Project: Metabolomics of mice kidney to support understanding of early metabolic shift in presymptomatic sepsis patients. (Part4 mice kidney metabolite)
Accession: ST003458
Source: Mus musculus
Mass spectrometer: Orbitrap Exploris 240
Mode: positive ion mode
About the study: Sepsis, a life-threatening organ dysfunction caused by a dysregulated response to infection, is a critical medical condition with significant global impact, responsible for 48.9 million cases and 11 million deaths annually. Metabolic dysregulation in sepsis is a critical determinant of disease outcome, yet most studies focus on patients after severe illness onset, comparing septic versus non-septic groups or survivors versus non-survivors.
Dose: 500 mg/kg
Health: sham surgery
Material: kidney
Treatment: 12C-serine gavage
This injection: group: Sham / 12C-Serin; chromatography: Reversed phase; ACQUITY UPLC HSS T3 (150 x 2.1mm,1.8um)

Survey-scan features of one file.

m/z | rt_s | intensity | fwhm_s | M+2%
436.199 | 283 | 4.4e5 | 3 | -
303.166 | 283 | 3.1e5 | 3 | -
357.250 | 283 | 2.9e5 | 3 | -
349.024 | 283 | 2.4e5 | 3 | -
386.922 | 283 | 2.1e5 | 3 | -
307.025 | 284 | 1.1e6 | 3 | 42
260.197 | 284 | 1.1e6 | 3 | -
345.028 | 284 | 6.6e5 | 3 | -
347.028 | 284 | 5.4e5 | 3 | -
222.980 | 284 | 4.3e5 | 3 | -
365.174 | 284 | 3.8e5 | 3 | -
79.042 | 284 | 3.5e5 | 3 | -
145.037 | 284 | 2.7e5 | 3 | -
240.991 | 284 | 2.6e5 | 3 | -
368.910 | 284 | 2.2e5 | 3 | -
96.044 | 284 | 2.1e5 | 22 | -
490.959 | 284 | 2.0e5 | 2 | -
202.004 | 284 | 2.0e5 | 5 | -
78.034 | 284 | 1.7e5 | 3 | -
185.165 | 285 | 1.6e6 | 3 | -
215.139 | 285 | 1.4e6 | 4 | -
90.055 | 285 | 2.6e5 | 4 | -
203.103 | 285 | 1.8e5 | 3 | -
258.174 | 285 | 6.7e5 | 3 | -
374.240 | 285 | 5.4e5 | 3 | -
86.096 | 285 | 5.1e5 | 3 | -
251.106 | 285 | 4.9e5 | 3 | -
515.804 | 285 | 3.2e5 | 2 | -
294.181 | 286 | 1.3e6 | 3 | -
500.319 | 286 | 6.7e5 | 3 | -
375.188 | 286 | 2.2e5 | 3 | -
418.717 | 287 | 2.3e5 | 3 | -
318.166 | 287 | 1.7e5 | 4 | -
315.166 | 287 | 1.7e5 | 3 | -
286.187 | 287 | 3.1e5 | 3 | -
377.197 | 287 | 1.7e5 | 3 | -
166.072 | 288 | 7.1e5 | 3 | -
303.145 | 288 | 5.1e5 | 3 | -
269.150 | 288 | 4.8e5 | 3 | -
427.230 | 288 | 3.9e5 | 3 | -
